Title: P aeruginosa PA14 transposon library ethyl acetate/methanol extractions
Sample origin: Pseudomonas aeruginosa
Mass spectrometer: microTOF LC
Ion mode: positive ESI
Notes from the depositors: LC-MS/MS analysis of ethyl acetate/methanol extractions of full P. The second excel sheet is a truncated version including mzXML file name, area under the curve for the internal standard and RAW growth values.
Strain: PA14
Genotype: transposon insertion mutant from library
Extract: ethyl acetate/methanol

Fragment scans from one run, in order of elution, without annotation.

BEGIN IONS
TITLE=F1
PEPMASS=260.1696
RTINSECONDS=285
117.060 2
133.054 3
146.061 9
147.067 6
148.071 2
150.071 2
158.069 2
159.065 2
160.071 2
172.078 2
174.053 3
175.063 42
176.069 10
186.054 10
187.062 2
188.070 17
189.078 4
199.046 2
200.077 3
228.034 2
258.145 3
260.166 100
END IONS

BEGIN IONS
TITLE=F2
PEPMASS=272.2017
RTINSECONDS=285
130.059 3
131.069 3
146.054 3
147.072 4
159.069 30
160.071 10
168.082 5
169.089 2
172.076 16
173.080 6
174.082 3
175.066 8
176.072 8
184.077 39
185.085 20
186.064 7
188.069 5
198.094 3
201.110 3
226.122 2
270.185 30
272.201 100
END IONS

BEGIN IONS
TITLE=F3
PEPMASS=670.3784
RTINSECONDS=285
85.033 32
97.066 11
129.053 24
182.998 15
185.013 17
211.128 39
245.026 17
245.109 12
283.122 12
286.180 19
305.127 12
315.108 80
324.700 13
333.119 18
349.161 12
357.192 17
381.260 100
391.156 19
503.249 32
519.198 14
527.325 27
537.208 12
END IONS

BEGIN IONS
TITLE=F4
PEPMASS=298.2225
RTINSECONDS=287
145.052 2
146.060 1
158.061 1
159.069 43
160.071 7
172.078 43
173.082 12
174.087 1
183.067 2
184.077 4
185.083 3
186.094 2
196.074 1
198.093 3
200.107 2
210.090 2
211.099 1
212.109 1
224.107 2
228.144 1
296.202 9
298.220 100
END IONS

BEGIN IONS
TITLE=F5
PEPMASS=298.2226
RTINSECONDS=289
130.066 1
145.051 1
146.061 1
158.058 1
159.069 26
160.076 4
168.078 1
172.077 34
173.082 11
174.086 2
175.063 2
183.074 1
184.076 3
185.083 2
186.093 3
198.092 4
199.096 2
210.091 2
211.099 1
212.106 1
296.204 5
298.219 100
END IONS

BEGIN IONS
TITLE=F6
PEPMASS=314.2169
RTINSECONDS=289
146.060 37
158.060 34
159.069 100
160.072 28
162.055 37
172.075 65
173.082 16
174.058 34
175.064 69
176.070 26
184.077 50
185.085 18
186.083 31
188.072 40
196.076 14
197.072 13
198.092 40
202.091 19
212.112 23
216.105 20
296.205 22
297.194 14
END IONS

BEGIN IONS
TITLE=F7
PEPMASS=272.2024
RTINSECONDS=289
94.050 3
105.035 3
129.070 3
146.057 5
147.070 3
159.070 31
160.073 8
163.069 3
168.076 2
172.077 16
174.082 4
175.062 9
184.076 21
185.082 17
186.056 7
187.058 3
188.078 5
198.087 6
203.086 3
270.187 53
272.200 100
END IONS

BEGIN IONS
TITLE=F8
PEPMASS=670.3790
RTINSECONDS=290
71.047 15
73.016 14
142.996 16
153.137 13
154.064 16
163.060 19
171.075 15
183.095 19
203.022 14
211.137 19
239.089 22
245.029 36
263.049 14
288.195 28
315.105 91
329.114 15
333.141 14
381.266 100
487.132 14
503.245 27
527.315 66
542.221 15
END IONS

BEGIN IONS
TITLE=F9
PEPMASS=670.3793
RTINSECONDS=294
153.120 12
158.994 21
171.137 31
203.024 13
211.132 24
264.053 11
276.119 15
287.113 12
299.118 13
315.106 88
331.144 15
333.123 27
357.193 20
381.259 100
391.157 21
409.176 20
411.174 13
503.243 62
504.256 17
527.321 37
561.304 16
566.119 19
END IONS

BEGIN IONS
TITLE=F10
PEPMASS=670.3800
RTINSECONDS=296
85.030 26
153.132 31
176.081 25
199.091 26
204.013 19
211.132 42
226.112 21
229.163 21
239.099 21
245.029 25
288.206 25
289.984 19
296.939 24
315.108 100
381.260 96
382.255 23
496.987 21
503.248 37
527.326 67
565.106 22
566.115 40
568.141 26
END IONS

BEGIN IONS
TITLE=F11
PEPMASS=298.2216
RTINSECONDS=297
130.068 1
146.064 3
158.059 4
159.068 25
160.072 6
168.084 3
169.082 2
172.077 20
173.084 3
174.053 2
175.066 2
183.067 3
184.077 45
185.082 30
186.092 12
198.095 2
210.090 3
211.102 2
242.161 2
293.708 2
296.202 3
298.219 100
END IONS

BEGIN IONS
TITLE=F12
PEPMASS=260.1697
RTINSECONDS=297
119.075 5
144.043 5
146.061 27
147.068 15
156.080 4
159.067 9
174.057 4
175.063 100
176.067 10
186.055 14
187.060 5
188.067 18
189.068 10
190.084 9
214.132 4
258.152 9
END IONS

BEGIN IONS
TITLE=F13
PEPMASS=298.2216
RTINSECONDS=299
130.071 1
158.061 2
159.070 26
160.073 3
168.084 3
169.090 1
172.077 27
173.080 5
175.062 1
183.070 3
184.077 37
185.084 31
186.092 12
198.096 4
199.097 1
200.109 2
210.096 2
211.089 1
212.105 1
228.135 1
296.199 4
298.218 100
END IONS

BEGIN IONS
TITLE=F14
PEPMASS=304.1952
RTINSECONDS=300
140.040 8
142.997 8
159.074 26
160.080 14
161.040 8
171.076 11
172.078 9
173.078 13
175.064 63
176.065 13
186.084 8
188.074 33
189.079 9
202.082 16
215.113 16
216.096 9
269.854 8
284.163 8
287.180 17
301.238 100
302.228 63
304.193 19
END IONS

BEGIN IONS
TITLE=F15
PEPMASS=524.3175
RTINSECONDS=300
153.124 9
169.050 17
177.013 13
187.060 10
189.014 10
211.134 43
221.100 9
227.015 9
263.132 8
277.127 8
282.136 10
286.198 10
299.108 12
311.120 9
335.143 8
357.190 43
374.251 8
375.127 9
381.264 100
391.196 9
409.174 9
433.246 13
END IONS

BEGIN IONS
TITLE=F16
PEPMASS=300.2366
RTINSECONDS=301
144.043 1
145.056 1
158.064 1
159.069 23
160.074 4
161.069 1
168.082 2
169.085 1
172.076 16
173.080 3
174.088 1
175.063 1
184.076 24
185.084 10
186.092 5
187.092 1
198.091 2
214.111 1
258.172 1
271.185 1
298.219 53
300.233 100
END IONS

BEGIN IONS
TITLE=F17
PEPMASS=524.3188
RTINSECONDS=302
69.073 10
129.055 10
135.120 14
153.130 26
167.007 10
169.052 10
171.143 10
187.056 14
203.018 10
205.093 13
211.133 72
227.106 11
245.029 15
263.049 35
264.053 10
275.119 12
303.078 11
332.151 10
357.189 83
381.265 100
382.271 11
409.186 10
END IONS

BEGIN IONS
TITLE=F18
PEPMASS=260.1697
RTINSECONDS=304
118.062 9
119.075 8
129.055 8
146.061 32
147.068 24
148.071 13
160.071 6
161.080 6
162.056 8
172.078 5
174.057 6
175.064 100
176.062 14
177.072 12
186.056 40
187.078 6
188.073 23
189.075 6
202.079 5
214.113 5
242.154 6
258.147 9
END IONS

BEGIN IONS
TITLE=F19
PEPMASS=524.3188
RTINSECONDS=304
85.031 20
116.984 10
153.126 25
157.005 7
158.995 8
176.995 8
189.154 9
193.004 9
203.022 8
211.130 81
263.042 19
263.119 18
264.115 16
273.046 9
273.151 8
300.089 7
317.123 7
357.187 76
381.263 100
382.267 7
415.234 13
424.200 7
END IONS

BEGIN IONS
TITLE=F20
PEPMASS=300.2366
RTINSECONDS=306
130.066 1
145.055 1
146.060 3
151.017 1
158.058 1
159.069 24
160.073 2
168.085 3
169.081 2
172.076 27
173.082 5
175.061 2
183.067 1
184.077 19
185.082 15
186.089 4
187.098 1
198.098 2
202.124 2
215.131 1
298.219 71
300.233 100
END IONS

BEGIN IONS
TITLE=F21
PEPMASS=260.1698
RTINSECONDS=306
104.051 4
129.055 4
144.081 3
146.058 10
147.067 16
158.061 3
159.071 6
162.049 4
167.073 3
174.074 4
175.063 54
176.064 15
186.055 12
187.056 4
188.069 21
189.075 10
200.075 3
202.088 7
230.127 4
258.151 3
260.166 100
END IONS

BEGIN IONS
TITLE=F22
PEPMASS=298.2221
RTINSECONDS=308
132.078 1
145.054 1
146.062 1
156.176 1
159.069 20
160.076 1
168.084 6
172.077 14
173.085 2
182.099 1
183.062 1
184.077 29
185.084 24
186.091 6
187.093 1
198.092 3
199.105 1
200.095 1
214.125 1
280.223 1
298.219 100
END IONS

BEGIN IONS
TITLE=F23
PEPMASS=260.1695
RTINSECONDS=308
104.051 3
120.051 2
129.062 3
130.064 3
133.054 3
146.062 9
147.070 11
159.068 6
162.061 4
172.084 3
175.064 59
176.069 4
177.080 3
186.051 3
187.060 6
188.072 10
189.075 6
190.076 4
202.088 3
205.838 3
258.115 4
260.167 100
END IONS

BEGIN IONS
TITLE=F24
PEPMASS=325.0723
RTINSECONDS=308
82.065 7
87.029 14
120.058 9
130.064 8
146.031 35
156.080 8
158.068 8
159.068 32
160.073 33
172.075 100
173.082 30
177.046 10
182.097 7
183.068 25
184.080 57
185.078 16
186.096 16
190.034 26
196.080 9
198.097 33
199.101 12
256.148 8
END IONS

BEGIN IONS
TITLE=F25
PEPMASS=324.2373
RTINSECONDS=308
101.030 6
114.039 4
146.028 14
149.097 5
159.071 28
172.066 15
173.085 5
183.066 5
184.079 29
185.082 7
186.092 6
190.031 26
198.091 27
199.098 9
202.052 5
211.102 7
224.101 13
242.164 5
254.173 6
259.074 6
270.178 5
324.235 100
END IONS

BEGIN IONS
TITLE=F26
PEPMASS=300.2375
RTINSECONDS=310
158.058 1
159.070 21
160.074 4
168.083 1
169.088 1
172.077 16
173.083 3
174.083 1
184.077 21
185.084 13
186.092 5
187.093 1
198.095 1
214.121 1
228.137 1
242.154 1
298.219 50
300.235 100
END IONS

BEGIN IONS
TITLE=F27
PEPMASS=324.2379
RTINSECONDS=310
120.044 6
144.053 6
146.023 23
147.034 5
158.062 5
159.067 26
160.075 14
172.074 61
173.075 7
180.069 5
183.063 6
184.076 40
185.076 10
190.031 22
191.044 7
197.080 6
198.092 42
199.094 11
210.094 8
224.098 5
226.119 6
324.235 100
END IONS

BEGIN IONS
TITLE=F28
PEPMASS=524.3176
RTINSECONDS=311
85.031 8
129.070 7
135.116 13
153.014 7
153.136 9
169.044 8
171.145 25
187.053 15
211.132 90
213.136 9
221.024 9
245.110 15
269.108 8
288.121 10
291.147 10
305.138 13
317.142 8
347.151 9
357.192 84
381.260 100
382.260 11
409.177 11
END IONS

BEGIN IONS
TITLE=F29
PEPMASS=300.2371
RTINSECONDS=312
159.069 19
160.073 3
168.081 1
172.077 11
173.083 4
184.076 15
185.082 10
186.091 5
188.089 1
198.089 2
199.102 1
214.119 1
298.218 32
300.234 100
END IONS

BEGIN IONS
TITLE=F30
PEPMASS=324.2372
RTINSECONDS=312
146.029 14
147.026 4
148.071 6
159.066 29
160.075 7
170.087 4
172.071 55
173.085 12
180.045 10
183.070 14
184.079 25
185.082 7
186.086 4
190.033 17
198.091 42
199.097 9
212.109 6
224.111 6
226.121 5
238.121 5
291.125 4
324.235 100
END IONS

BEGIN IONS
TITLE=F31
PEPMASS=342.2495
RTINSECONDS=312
91.070 30
109.071 30
158.064 47
159.069 100
160.071 32
162.066 44
172.075 65
173.083 32
175.060 69
184.079 30
185.083 27
186.088 79
187.102 25
188.066 25
198.085 56
200.106 82
212.104 27
214.116 41
244.133 69
282.179 28
324.234 49
340.227 59
END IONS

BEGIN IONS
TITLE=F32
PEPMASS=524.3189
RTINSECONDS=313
95.082 10
146.995 7
153.127 28
159.000 13
169.047 12
171.137 17
187.056 12
189.149 8
211.132 55
227.092 10
231.057 8
263.119 11
269.111 9
287.119 9
305.141 8
349.137 7
357.190 85
358.181 8
373.154 8
381.258 100
382.271 17
391.150 15
END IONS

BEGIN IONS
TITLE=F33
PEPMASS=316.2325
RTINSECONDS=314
92.052 2
143.004 2
144.042 3
146.064 5
159.071 38
160.070 7
162.058 7
172.077 9
173.080 3
174.058 3
175.063 21
176.070 8
186.092 9
188.073 9
189.068 3
198.091 3
200.101 3
228.136 3
298.223 4
313.819 2
314.211 37
316.229 100
END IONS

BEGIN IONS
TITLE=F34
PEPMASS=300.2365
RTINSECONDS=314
113.964 3
149.066 3
156.088 3
159.067 16
160.084 4
172.077 21
173.076 8
174.058 3
175.065 11
177.046 3
184.076 10
185.082 5
186.057 3
188.069 3
198.085 8
200.099 3
217.071 4
219.057 3
239.040 3
246.108 3
298.214 29
300.234 100
END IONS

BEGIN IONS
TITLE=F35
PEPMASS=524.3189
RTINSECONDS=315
85.031 8
153.129 19
169.045 11
171.138 11
191.017 8
211.133 59
219.019 11
221.104 12
227.098 12
245.113 9
263.037 15
287.116 14
289.127 8
299.129 7
314.129 7
329.126 8
331.137 12
357.190 84
358.187 8
381.263 100
391.164 9
409.183 14
END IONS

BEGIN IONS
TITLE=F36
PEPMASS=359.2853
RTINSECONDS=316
77.035 6
79.056 6
81.069 7
83.085 27
84.087 5
87.041 7
93.070 34
95.085 14
97.068 33
101.056 7
107.084 12
108.094 6
109.102 33
112.093 5
127.014 8
135.116 44
153.128 100
171.137 12
198.085 6
341.226 5
343.242 6
END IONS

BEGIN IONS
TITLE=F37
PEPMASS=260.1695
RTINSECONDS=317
130.071 2
133.051 3
146.065 3
147.069 21
158.061 4
159.064 3
162.053 7
172.078 3
175.064 56
176.065 14
177.089 4
186.053 9
188.071 17
189.075 3
197.081 3
201.083 2
202.087 3
203.049 3
204.113 3
242.144 4
258.149 14
260.166 100
END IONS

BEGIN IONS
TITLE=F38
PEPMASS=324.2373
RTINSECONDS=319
120.044 11
146.030 19
147.026 11
159.068 43
160.076 23
172.073 100
173.082 40
178.031 9
182.102 9
183.068 32
184.075 73
185.083 46
186.095 19
187.091 16
190.034 38
191.038 12
196.074 11
197.078 16
198.090 80
199.096 30
211.093 11
225.113 11
END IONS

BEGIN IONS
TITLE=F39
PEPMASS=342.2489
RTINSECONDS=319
130.071 21
146.061 17
158.061 18
159.068 60
160.073 40
162.049 17
172.078 64
174.057 24
176.069 33
184.071 29
196.076 34
198.092 53
200.080 19
210.094 22
213.110 22
216.101 19
228.139 31
238.124 35
323.220 18
324.235 52
325.235 18
340.230 100
END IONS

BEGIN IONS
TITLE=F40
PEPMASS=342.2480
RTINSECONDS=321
146.062 18
158.060 26
159.070 100
162.056 28
171.068 17
172.078 72
173.079 23
175.059 97
177.072 19
183.076 16
184.076 43
186.090 46
187.100 21
188.069 26
197.090 14
199.097 20
200.114 17
241.114 18
244.124 42
266.160 19
324.236 63
340.229 64
END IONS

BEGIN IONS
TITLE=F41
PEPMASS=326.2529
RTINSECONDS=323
94.063 6
128.053 9
145.054 7
146.028 33
159.067 21
160.077 15
172.074 85
173.084 29
184.077 19
185.086 19
186.090 9
190.034 46
191.039 6
198.093 17
200.102 6
212.113 9
224.114 7
226.113 10
235.095 9
250.215 7
262.213 9
324.233 100
END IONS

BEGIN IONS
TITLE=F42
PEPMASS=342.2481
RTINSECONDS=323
159.069 26
162.053 7
172.079 15
173.075 4
175.066 9
176.076 4
183.071 4
185.080 7
186.092 9
188.072 7
200.104 4
202.079 5
203.086 5
214.090 5
226.132 5
238.136 8
254.163 5
259.156 5
324.227 5
325.241 7
340.230 13
342.244 100
END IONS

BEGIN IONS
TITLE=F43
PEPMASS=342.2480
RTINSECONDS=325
132.044 4
158.058 11
159.070 32
172.079 27
173.083 4
175.063 14
185.078 6
186.091 6
188.073 12
198.094 4
199.100 8
201.114 4
209.107 5
228.140 4
255.180 4
272.167 4
284.185 4
294.200 6
324.238 8
325.249 4
326.230 5
342.245 100
END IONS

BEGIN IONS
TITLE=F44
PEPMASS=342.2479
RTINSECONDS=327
130.061 12
147.003 10
159.068 100
160.075 14
162.055 17
172.087 17
173.082 14
174.063 9
175.065 27
176.069 28
184.076 26
186.084 17
188.074 9
198.089 13
215.122 12
224.095 10
268.160 9
276.119 12
310.221 9
313.215 11
324.233 37
340.231 19
END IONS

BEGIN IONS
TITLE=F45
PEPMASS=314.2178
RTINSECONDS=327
146.063 16
160.075 6
162.051 6
172.078 5
173.083 5
174.056 20
175.065 49
176.074 13
184.074 7
185.013 6
186.060 13
188.072 18
198.090 11
199.059 10
200.101 10
202.085 8
216.105 6
226.084 12
230.127 7
256.170 6
312.210 12
314.215 100
END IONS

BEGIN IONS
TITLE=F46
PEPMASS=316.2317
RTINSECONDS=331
86.098 17
144.050 7
146.064 8
147.068 7
155.071 7
159.073 8
160.071 7
161.040 11
162.053 6
172.070 8
175.065 42
176.072 10
184.078 12
186.070 12
187.091 6
188.071 46
189.070 15
198.085 9
258.141 7
282.126 7
296.204 7
314.216 100
END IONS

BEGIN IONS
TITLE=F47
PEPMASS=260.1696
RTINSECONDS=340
104.051 3
146.063 14
147.066 7
148.063 3
159.064 7
160.071 3
161.048 3
162.055 4
174.048 5
175.062 37
176.071 7
186.060 11
187.082 3
188.071 14
190.084 3
202.079 3
228.024 3
258.148 13
260.167 100
END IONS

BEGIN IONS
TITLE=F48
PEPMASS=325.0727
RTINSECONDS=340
70.994 9
102.038 11
120.046 14
144.050 14
146.029 36
153.061 9
160.041 12
172.046 100
173.077 9
178.035 12
184.076 14
185.065 9
190.034 92
191.040 15
203.031 10
203.095 11
221.090 9
227.101 9
231.124 11
245.106 11
273.140 9
292.148 11
END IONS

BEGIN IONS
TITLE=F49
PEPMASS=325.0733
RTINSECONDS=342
70.994 13
100.021 8
114.025 10
120.047 16
128.051 7
146.025 35
162.047 9
168.080 8
172.048 31
174.065 11
178.032 9
180.047 17
181.038 11
184.076 25
186.077 9
190.029 100
191.035 39
217.071 8
220.058 7
224.095 8
231.095 7
257.097 9
END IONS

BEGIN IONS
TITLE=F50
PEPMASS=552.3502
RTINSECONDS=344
129.055 10
153.124 23
169.056 12
171.135 11
181.163 11
187.053 23
211.132 71
212.122 11
239.162 47
240.155 14
287.191 10
313.084 13
314.095 14
340.332 15
357.187 70
366.144 11
385.218 48
409.294 100
451.242 15
465.255 19
467.264 15
470.038 14
END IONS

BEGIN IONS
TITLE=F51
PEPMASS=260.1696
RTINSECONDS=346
120.058 4
146.064 11
147.069 13
148.076 3
156.104 3
159.067 8
160.047 4
174.075 3
175.065 63
176.070 17
177.064 3
186.055 11
187.060 3
188.067 11
188.926 3
189.083 4
190.093 4
202.088 4
237.289 3
258.141 3
260.166 100
END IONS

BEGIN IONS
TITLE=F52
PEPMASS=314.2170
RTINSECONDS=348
106.964 8
146.058 31
159.076 5
160.095 5
161.056 6
174.062 11
175.066 25
176.068 13
185.056 5
186.055 5
187.062 14
188.074 30
189.084 7
190.067 11
226.093 6
227.129 7
228.110 5
286.229 9
312.196 7
314.216 100
END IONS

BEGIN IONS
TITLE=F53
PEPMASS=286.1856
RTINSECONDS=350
91.058 3
105.041 4
130.063 3
133.083 3
146.064 13
147.067 25
159.072 9
160.071 3
174.058 17
175.064 70
176.067 9
184.084 4
185.082 4
186.055 100
187.060 13
188.071 29
192.070 4
200.074 10
202.085 18
212.076 3
228.101 5
273.109 4
END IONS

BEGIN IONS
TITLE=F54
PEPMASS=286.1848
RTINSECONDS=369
120.073 4
133.050 4
146.065 7
147.069 8
149.074 4
158.069 6
159.069 6
172.076 4
174.052 12
175.064 48
176.069 9
184.069 4
186.057 71
188.073 28
189.079 11
198.085 4
200.075 10
201.088 5
202.080 6
243.138 4
258.162 4
286.183 100
END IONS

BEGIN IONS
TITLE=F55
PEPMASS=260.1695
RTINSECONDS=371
146.058 15
147.065 14
157.085 5
158.061 4
159.068 11
160.095 3
162.070 4
172.070 9
174.057 4
175.064 54
176.069 14
177.072 4
183.073 5
186.051 13
187.056 4
188.067 15
189.093 4
192.058 4
201.092 4
258.141 3
260.165 100
END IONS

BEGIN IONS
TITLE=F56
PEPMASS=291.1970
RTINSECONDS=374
144.073 5
148.071 5
159.073 6
168.063 8
175.059 5
176.075 14
185.082 6
188.072 28
189.079 5
190.076 5
198.094 12
200.072 5
210.113 6
219.180 6
220.124 8
222.134 8
268.170 6
288.196 35
289.198 100
291.201 5
END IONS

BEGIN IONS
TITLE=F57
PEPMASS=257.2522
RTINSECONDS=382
133.049 49
147.069 97
159.064 37
162.061 25
172.078 32
175.059 79
186.054 100
188.072 65
201.086 72
202.088 39
END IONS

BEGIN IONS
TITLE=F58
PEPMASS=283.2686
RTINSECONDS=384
91.052 7
95.085 10
132.041 6
146.061 19
148.071 7
153.124 6
157.099 10
165.159 6
167.065 12
168.088 6
174.054 8
175.067 10
176.078 9
183.067 6
186.055 100
188.077 27
197.090 7
200.067 7
202.079 6
205.198 6
244.122 6
254.142 6
END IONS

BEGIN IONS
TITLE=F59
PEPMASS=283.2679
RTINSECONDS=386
83.085 6
95.088 8
118.069 9
146.058 14
172.078 6
174.054 19
175.060 15
184.078 8
185.082 7
186.055 100
188.063 10
190.093 7
191.184 10
198.070 9
200.072 32
200.198 7
201.068 9
214.085 8
257.844 7
END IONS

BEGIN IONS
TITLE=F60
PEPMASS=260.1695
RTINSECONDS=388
130.067 3
144.081 3
146.060 6
147.065 33
148.069 4
155.086 3
159.068 4
162.054 8
172.076 6
174.057 4
175.063 75
176.075 7
186.058 17
188.070 17
189.080 4
189.953 4
191.096 3
202.079 11
203.106 3
244.142 3
258.144 8
260.167 100
END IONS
